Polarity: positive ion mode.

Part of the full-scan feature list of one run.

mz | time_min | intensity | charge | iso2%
312.258 | 14.71 | 2.4e1 | - | -
480.446 | 14.71 | 1.2e1 | - | -
485.284 | 14.71 | 4.5e1 | 1 | -
543.216 | 14.72 | 3.1e1 | - | -
450.277 | 14.72 | 1.5e1 | - | -
606.606 | 14.72 | 1.3e1 | - | -
686.122 | 14.72 | 1.3e1 | - | -
536.529 | 14.72 | 1.2e1 | - | -
540.190 | 14.73 | 4.8e1 | - | -
580.197 | 14.73 | 2.0e1 | - | -
454.437 | 14.73 | 1.6e1 | - | -
158.961 | 14.73 | 1.1e1 | - | -
545.400 | 14.73 | 1.1e1 | - | -
112.967 | 14.73 | 8.5e0 | - | -
114.020 | 14.73 | 8.1e0 | - | -
1024.476 | 14.74 | 1.2e1 | - | -
467.271 | 14.75 | 6.1e1 | - | -
243.887 | 14.75 | 5.9e1 | - | -
241.891 | 14.76 | 2.0e1 | - | -
466.432 | 14.76 | 1.7e1 | - | -
102.126 | 14.76 | 1.4e1 | - | -
110.016 | 14.76 | 1.6e1 | - | -
101.011 | 14.77 | 1.4e1 | - | -
602.565 | 14.77 | 9.1e0 | - | -
223.991 | 14.78 | 3.7e1 | - | -
271.093 | 14.78 | 3.1e1 | - | -
433.231 | 14.78 | 1.5e1 | - | -
648.639 | 14.78 | 1.0e1 | - | -
141.978 | 14.79 | 4.4e1 | - | -
688.126 | 14.79 | 1.1e1 | - | -
498.484 | 14.79 | 9.1e0 | - | -
543.200 | 14.80 | 2.7e1 | - | -
537.189 | 14.80 | 2.1e1 | - | -
485.294 | 14.81 | 4.7e1 | - | -
352.187 | 14.81 | 2.3e1 | - | -
156.993 | 14.82 | 1.0e1 | - | -
110.020 | 14.83 | 2.2e1 | - | -
662.652 | 14.83 | 9.2e0 | - | -
483.278 | 14.84 | 2.2e1 | - | -
604.571 | 14.84 | 1.4e1 | - | -
302.901 | 14.84 | 9.1e0 | - | -
101.070 | 14.85 | 3.1e1 | - | -
506.468 | 14.85 | 1.6e1 | - | -
241.883 | 14.86 | 2.5e1 | - | -
520.487 | 14.86 | 1.5e1 | - | -
715.176 | 14.86 | 1.1e1 | - | -
582.222 | 14.86 | 9.1e0 | - | -
539.198 | 14.87 | 6.4e1 | - | -
244.891 | 14.87 | 2.0e1 | - | -
165.991 | 14.87 | 2.3e1 | - | -
620.602 | 14.87 | 1.6e1 | - | -
113.516 | 14.87 | 9.1e0 | - | -
466.273 | 14.88 | 3.3e1 | - | -
282.906 | 14.88 | 1.3e1 | - | -
311.263 | 14.89 | 4.8e1 | - | -
542.204 | 14.89 | 2.3e1 | - | -
687.137 | 14.89 | 1.4e1 | - | -
265.247 | 14.89 | 1.0e1 | - | -
548.515 | 14.90 | 1.7e1 | - | -
524.519 | 14.90 | 1.6e1 | - | -
632.607 | 14.91 | 1.6e1 | - | -
337.277 | 14.92 | 2.8e1 | - | -
564.551 | 14.92 | 1.7e1 | - | -
534.510 | 14.92 | 1.6e1 | - | -
590.561 | 14.92 | 1.4e1 | - | -
185.989 | 14.92 | 1.0e1 | - | -
630.589 | 14.92 | 9.3e0 | - | -
594.599 | 14.92 | 1.7e1 | - | -
508.258 | 14.92 | 1.5e1 | - | -
167.987 | 14.92 | 1.5e1 | - | -
644.592 | 14.92 | 1.0e1 | - | -
535.481 | 14.92 | 8.1e0 | - | -
186.980 | 14.93 | 4.6e1 | - | -
115.963 | 14.93 | 4.3e1 | - | -
639.110 | 14.93 | 2.1e1 | - | -
154.972 | 14.93 | 1.3e1 | - | -
112.967 | 14.93 | 1.1e1 | - | -
510.485 | 14.94 | 2.1e1 | - | -
574.530 | 14.94 | 1.5e1 | - | -
538.225 | 14.94 | 9.1e0 | - | -
186.984 | 14.95 | 4.8e1 | - | -
682.151 | 14.95 | 1.2e1 | - | -
125.970 | 14.95 | 1.0e1 | - | -
486.301 | 14.96 | 1.3e1 | - | -
532.480 | 14.96 | 1.0e1 | - | -
539.187 | 14.97 | 3.6e1 | - | -
314.283 | 14.97 | 2.9e1 | - | -
391.291 | 14.97 | 1.5e1 | - | -
183.965 | 14.97 | 1.3e1 | - | -
339.167 | 14.98 | 5.6e1 | - | -
284.912 | 14.98 | 4.8e1 | - | -
485.282 | 14.98 | 2.8e1 | - | -
580.199 | 14.98 | 2.1e1 | - | -
101.072 | 14.98 | 3.7e1 | - | -
335.172 | 14.98 | 2.8e1 | - | -
263.238 | 14.99 | 3.5e1 | - | -
522.503 | 14.99 | 1.9e1 | - | -
454.414 | 14.99 | 1.4e1 | - | -
137.962 | 14.99 | 1.3e1 | - | -
581.557 | 14.99 | 1.0e1 | - | -
538.539 | 15.00 | 2.2e1 | - | -
494.801 | 15.00 | 2.0e1 | - | -
140.958 | 15.00 | 1.8e1 | - | -
103.954 | 15.00 | 1.2e1 | - | -
154.965 | 15.00 | 1.2e1 | - | -
543.199 | 15.01 | 3.0e1 | - | -
270.092 | 15.01 | 2.5e1 | - | -
480.448 | 15.01 | 1.8e1 | - | -
520.476 | 15.01 | 1.7e1 | - | -
178.985 | 15.01 | 1.2e1 | - | -
101.961 | 15.01 | 1.2e1 | - | -
314.278 | 15.02 | 3.3e1 | - | -
313.900 | 15.02 | 2.3e1 | - | -
641.143 | 15.02 | 1.5e1 | - | -
245.881 | 15.03 | 4.1e1 | - | -
110.017 | 15.03 | 4.1e1 | - | -
117.965 | 15.03 | 2.0e1 | - | -
577.548 | 15.03 | 9.1e0 | - | -
598.467 | 15.04 | 1.4e1 | - | -
284.917 | 15.05 | 4.4e1 | - | -
137.970 | 15.05 | 1.5e1 | - | -
165.996 | 15.06 | 3.5e1 | - | -
466.425 | 15.06 | 1.5e1 | - | -
182.192 | 15.06 | 1.3e1 | - | -
567.592 | 15.06 | 1.0e1 | - | -
625.646 | 15.06 | 9.9e0 | - | -
125.974 | 15.06 | 9.1e0 | - | -
144.986 | 15.07 | 4.9e1 | - | -
114.017 | 15.07 | 2.8e1 | - | -
302.974 | 15.07 | 2.6e1 | - | -
622.275 | 15.07 | 2.0e1 | - | -
606.579 | 15.08 | 1.8e1 | - | -
291.268 | 15.09 | 1.6e1 | - | -
662.666 | 15.09 | 1.4e1 | - | -
112.406 | 15.09 | 8.1e0 | - | -
291.272 | 15.09 | 1.8e1 | - | -
636.634 | 15.09 | 1.5e1 | - | -
113.965 | 15.10 | 3.0e1 | - | -
109.520 | 15.10 | 1.4e1 | - | -
544.214 | 15.10 | 1.0e1 | - | -
466.259 | 15.10 | 1.0e1 | - | -
611.648 | 15.10 | 9.1e0 | - | -
634.614 | 15.11 | 2.0e1 | - | -
309.301 | 15.11 | 1.7e1 | - | -
113.521 | 15.11 | 1.6e1 | - | -
178.993 | 15.11 | 1.2e1 | - | -
539.199 | 15.12 | 4.1e1 | - | -
453.789 | 15.12 | 3.2e1 | - | -
508.280 | 15.12 | 2.2e1 | - | -
498.512 | 15.12 | 2.1e1 | - | -
524.523 | 15.12 | 1.9e1 | - | -
602.574 | 15.12 | 1.5e1 | - | -
526.521 | 15.12 | 1.5e1 | - | -
649.647 | 15.12 | 1.1e1 | - | -
284.914 | 15.13 | 5.0e1 | - | -
141.958 | 15.13 | 4.2e1 | - | -
113.967 | 15.13 | 3.0e1 | - | -
245.882 | 15.14 | 4.7e1 | - | -
101.010 | 15.15 | 3.8e1 | - | -
467.283 | 15.15 | 2.7e1 | - | -
715.197 | 15.15 | 2.2e1 | - | -
154.971 | 15.15 | 1.8e1 | - | -
137.957 | 15.15 | 8.4e0 | - | -
145.957 | 15.16 | 4.7e1 | - | -
111.849 | 15.16 | 1.1e1 | - | -
144.982 | 15.17 | 6.1e1 | - | -
244.886 | 15.17 | 1.4e1 | - | -
165.992 | 15.18 | 4.2e1 | - | -
117.962 | 15.18 | 2.9e1 | - | -
546.496 | 15.19 | 2.2e1 | - | -
494.826 | 15.19 | 2.1e1 | - | -
183.960 | 15.19 | 1.8e1 | - | -
528.556 | 15.19 | 1.2e1 | - | -
149.027 | 15.19 | 1.2e1 | - | -
638.667 | 15.19 | 1.1e1 | - | -
452.405 | 15.19 | 1.0e1 | - | -
314.272 | 15.20 | 2.4e1 | - | -
494.479 | 15.20 | 1.8e1 | - | -
637.308 | 15.20 | 1.1e1 | - | -
691.608 | 15.20 | 8.1e0 | - | -
552.543 | 15.20 | 1.9e1 | - | -
658.626 | 15.20 | 1.6e1 | - | -
532.490 | 15.20 | 1.5e1 | - | -
136.020 | 15.20 | 9.1e0 | - | -
115.966 | 15.21 | 6.2e1 | - | -
465.259 | 15.21 | 2.9e1 | - | -
566.565 | 15.21 | 2.4e1 | - | -
524.524 | 15.21 | 2.3e1 | - | -
113.517 | 15.21 | 1.4e1 | - | -
112.265 | 15.21 | 1.2e1 | - | -
606.582 | 15.22 | 2.4e1 | - | -
579.552 | 15.22 | 1.0e1 | - | -
678.692 | 15.22 | 9.1e0 | - | -
536.518 | 15.23 | 2.5e1 | - | -
618.594 | 15.23 | 1.6e1 | - | -
558.523 | 15.23 | 1.4e1 | - | -
112.081 | 15.23 | 1.2e1 | - | -
188.979 | 15.23 | 1.1e1 | - | -
101.509 | 15.24 | 4.6e1 | - | -
512.519 | 15.24 | 2.9e1 | - | -
604.580 | 15.24 | 2.1e1 | - | -
449.272 | 15.24 | 1.8e1 | - | -
636.637 | 15.24 | 1.8e1 | - | -
546.512 | 15.24 | 1.6e1 | - | -
300.892 | 15.24 | 1.3e1 | - | -
142.992 | 15.25 | 4.1e1 | - | -
578.565 | 15.25 | 2.7e1 | - | -
574.537 | 15.25 | 2.3e1 | - | -
256.915 | 15.25 | 2.8e1 | - | -
494.813 | 15.25 | 2.4e1 | - | -
100.959 | 15.25 | 2.2e1 | - | -
526.517 | 15.25 | 1.9e1 | - | -
110.019 | 15.26 | 4.6e1 | - | -
549.515 | 15.26 | 1.8e1 | - | -
102.124 | 15.27 | 1.5e1 | - | -
567.580 | 15.27 | 1.4e1 | - | -
102.505 | 15.27 | 1.2e1 | - | -
687.133 | 15.27 | 9.5e0 | - | -
541.204 | 15.28 | 3.2e1 | - | -
395.198 | 15.28 | 1.8e1 | - | -
624.639 | 15.28 | 1.8e1 | - | -
158.966 | 15.28 | 1.7e1 | - | -
186.984 | 15.29 | 5.7e1 | - | -
467.284 | 15.29 | 2.5e1 | - | -
494.475 | 15.29 | 2.2e1 | - | -
648.655 | 15.29 | 2.1e1 | - | -
616.591 | 15.29 | 1.3e1 | - | -
507.273 | 15.30 | 6.0e1 | - | -
115.968 | 15.30 | 4.6e1 | - | -
138.979 | 15.30 | 3.3e1 | - | -
113.965 | 15.30 | 2.9e1 | - | -
588.554 | 15.30 | 2.0e1 | - | -
622.621 | 15.30 | 2.0e1 | - | -
674.657 | 15.30 | 1.9e1 | - | -
146.979 | 15.31 | 2.9e1 | - | -
241.890 | 15.31 | 2.6e1 | - | -
270.281 | 15.31 | 2.0e1 | - | -
616.575 | 15.31 | 1.8e1 | - | -
650.680 | 15.31 | 1.7e1 | - | -
582.579 | 15.31 | 1.7e1 | - | -
602.569 | 15.31 | 1.6e1 | - | -
569.205 | 15.31 | 1.5e1 | 3 | -
649.624 | 15.31 | 1.1e1 | - | -
149.030 | 15.31 | 1.1e1 | - | -
182.185 | 15.31 | 1.1e1 | - | -
538.536 | 15.32 | 3.3e1 | - | -
548.517 | 15.32 | 3.2e1 | - | -
565.537 | 15.32 | 1.6e1 | - | -
338.339 | 15.33 | 2.9e1 | - | -
580.566 | 15.33 | 2.7e1 | - | -
560.512 | 15.33 | 2.4e1 | - | -
482.472 | 15.33 | 2.0e1 | - | -
634.608 | 15.33 | 1.9e1 | - | -
652.659 | 15.33 | 1.4e1 | - | -
186.981 | 15.34 | 5.5e1 | - | -
611.643 | 15.34 | 1.6e1 | - | -
508.275 | 15.34 | 1.6e1 | - | -
145.958 | 15.35 | 4.2e1 | - | -
109.521 | 15.35 | 1.4e1 | - | -
523.497 | 15.35 | 1.3e1 | - | -
165.993 | 15.36 | 3.8e1 | - | -
636.637 | 15.36 | 2.0e1 | - | -
449.275 | 15.36 | 1.5e1 | - | -
509.492 | 15.36 | 1.3e1 | - | -
101.965 | 15.36 | 1.1e1 | - | -
576.550 | 15.36 | 2.8e1 | - | -
564.545 | 15.36 | 2.6e1 | - | -
313.906 | 15.36 | 2.2e1 | - | -
608.621 | 15.37 | 2.5e1 | - | -
526.533 | 15.37 | 1.9e1 | - | -
102.506 | 15.37 | 1.3e1 | - | -
102.009 | 15.37 | 1.3e1 | - | -
111.771 | 15.37 | 1.0e1 | - | -
245.882 | 15.38 | 4.1e1 | - | -
578.573 | 15.38 | 3.4e1 | - | -
562.532 | 15.38 | 3.1e1 | - | -
223.990 | 15.39 | 6.2e1 | - | -
510.499 | 15.39 | 3.4e1 | - | -
692.638 | 15.39 | 3.2e1 | - | -
648.638 | 15.39 | 3.0e1 | - | -
632.606 | 15.39 | 2.5e1 | - | -
555.563 | 15.39 | 1.2e1 | - | -
552.543 | 15.40 | 3.6e1 | - | -
592.576 | 15.40 | 3.0e1 | - | -
313.903 | 15.40 | 2.0e1 | - | -
167.986 | 15.40 | 1.4e1 | - | -
124.965 | 15.40 | 1.1e1 | - | -
620.629 | 15.41 | 2.2e1 | - | -
676.679 | 15.41 | 1.9e1 | - | -
157.087 | 15.41 | 1.0e1 | - | -
665.655 | 15.41 | 9.9e0 | - | -
719.689 | 15.41 | 9.1e0 | - | -
338.348 | 15.42 | 3.5e1 | - | -
674.665 | 15.42 | 1.5e1 | - | -
595.603 | 15.42 | 1.4e1 | - | -
559.496 | 15.42 | 1.3e1 | - | -
245.886 | 15.42 | 3.5e1 | - | -
102.129 | 15.42 | 1.9e1 | - | -
582.579 | 15.42 | 1.9e1 | - | -
494.819 | 15.42 | 1.8e1 | - | -
583.597 | 15.42 | 1.0e1 | - | -
660.642 | 15.43 | 2.1e1 | - | -
317.285 | 15.43 | 1.6e1 | - | -
163.993 | 15.43 | 1.2e1 | - | -
115.967 | 15.44 | 4.4e1 | - | -
547.507 | 15.44 | 1.4e1 | - | -
111.792 | 15.44 | 9.1e0 | - | -
145.956 | 15.45 | 5.2e1 | - | -
590.569 | 15.45 | 2.8e1 | - | -
624.628 | 15.45 | 2.2e1 | - | -
566.572 | 15.46 | 3.9e1 | - | -
630.595 | 15.46 | 1.8e1 | - | -
600.553 | 15.46 | 1.7e1 | - | -
125.969 | 15.46 | 1.2e1 | - | -
566.554 | 15.47 | 3.4e1 | - | -
482.462 | 15.47 | 2.0e1 | - | -
644.604 | 15.47 | 1.7e1 | - | -
528.551 | 15.47 | 1.5e1 | - | -
101.506 | 15.47 | 3.7e1 | - | -
588.547 | 15.47 | 2.4e1 | - | -
453.790 | 15.48 | 3.4e1 | - | -
546.501 | 15.48 | 2.3e1 | - | -
623.653 | 15.48 | 1.6e1 | - | -
652.667 | 15.48 | 1.5e1 | - | -
136.022 | 15.48 | 1.3e1 | - | -
640.163 | 15.48 | 8.1e0 | - | -
140.960 | 15.49 | 2.2e1 | - | -
672.630 | 15.49 | 1.8e1 | - | -
633.611 | 15.49 | 1.7e1 | - | -
578.565 | 15.50 | 4.3e1 | - | -
564.558 | 15.50 | 3.7e1 | - | -
560.518 | 15.50 | 2.4e1 | - | -
563.539 | 15.50 | 2.1e1 | - | -
183.971 | 15.50 | 1.8e1 | - | -
525.526 | 15.50 | 1.6e1 | - | -
240.885 | 15.50 | 8.1e0 | - | -
552.549 | 15.51 | 3.8e1 | - | -
648.653 | 15.51 | 2.8e1 | - | -
927.248 | 15.51 | 2.1e1 | - | -
137.967 | 15.51 | 1.0e1 | - | -
182.194 | 15.51 | 1.0e1 | - | -
334.314 | 15.52 | 4.9e1 | - | -
507.271 | 15.52 | 4.0e1 | - | -
538.535 | 15.52 | 3.7e1 | - | -
138.979 | 15.52 | 3.0e1 | - | -
532.479 | 15.52 | 1.9e1 | - | -
156.993 | 15.52 | 1.7e1 | - | -
224.986 | 15.52 | 1.5e1 | - | -
504.454 | 15.52 | 1.0e1 | - | -
675.668 | 15.52 | 9.1e0 | - | -
241.885 | 15.53 | 2.5e1 | - | -
548.523 | 15.53 | 3.1e1 | - | -
508.484 | 15.53 | 2.7e1 | - | -
335.311 | 15.53 | 1.7e1 | - | -
545.487 | 15.53 | 1.1e1 | - | -
524.517 | 15.54 | 3.9e1 | - | -
604.567 | 15.54 | 2.9e1 | - | -
510.510 | 15.54 | 2.3e1 | - | -
551.517 | 15.54 | 2.1e1 | - | -
520.492 | 15.54 | 1.9e1 | - | -
688.678 | 15.54 | 1.1e1 | - | -
100.072 | 15.54 | 1.0e1 | - | -
245.880 | 15.55 | 3.6e1 | - | -
537.521 | 15.55 | 2.2e1 | - | -
337.279 | 15.55 | 1.7e1 | - | -
313.909 | 15.55 | 1.6e1 | - | -
600.561 | 15.55 | 1.5e1 | - | -
117.965 | 15.55 | 1.4e1 | - | -
240.888 | 15.55 | 1.1e1 | - | -
690.689 | 15.55 | 9.8e0 | - | -
622.625 | 15.56 | 2.7e1 | - | -
494.805 | 15.56 | 2.4e1 | - | -
542.547 | 15.56 | 1.8e1 | - | -
649.648 | 15.56 | 1.2e1 | - | -
538.523 | 15.57 | 3.2e1 | - | -
594.606 | 15.57 | 2.9e1 | - | -
103.957 | 15.57 | 2.0e1 | - | -
186.978 | 15.58 | 4.6e1 | - | -
145.959 | 15.58 | 4.1e1 | - | -
142.993 | 15.58 | 3.3e1 | - | -
540.542 | 15.58 | 3.1e1 | - | -
474.296 | 15.58 | 2.0e1 | - | -
676.664 | 15.58 | 1.7e1 | - | -
639.654 | 15.58 | 1.6e1 | - | -
650.657 | 15.58 | 1.9e1 | - | -
575.414 | 15.58 | 1.2e1 | - | -
113.965 | 15.59 | 2.6e1 | - | -
608.605 | 15.60 | 3.3e1 | - | -
453.789 | 15.60 | 2.6e1 | - | -
659.642 | 15.60 | 1.3e1 | - | -
625.642 | 15.60 | 1.1e1 | - | -
144.985 | 15.61 | 6.0e1 | - | -
662.652 | 15.61 | 2.5e1 | - | -
664.674 | 15.61 | 2.4e1 | - | -
644.608 | 15.61 | 2.2e1 | - | -
241.893 | 15.61 | 2.0e1 | - | -
256.907 | 15.61 | 1.9e1 | - | -
480.449 | 15.62 | 2.0e1 | - | -
141.963 | 15.63 | 6.4e1 | - | -
524.519 | 15.63 | 4.1e1 | - | -
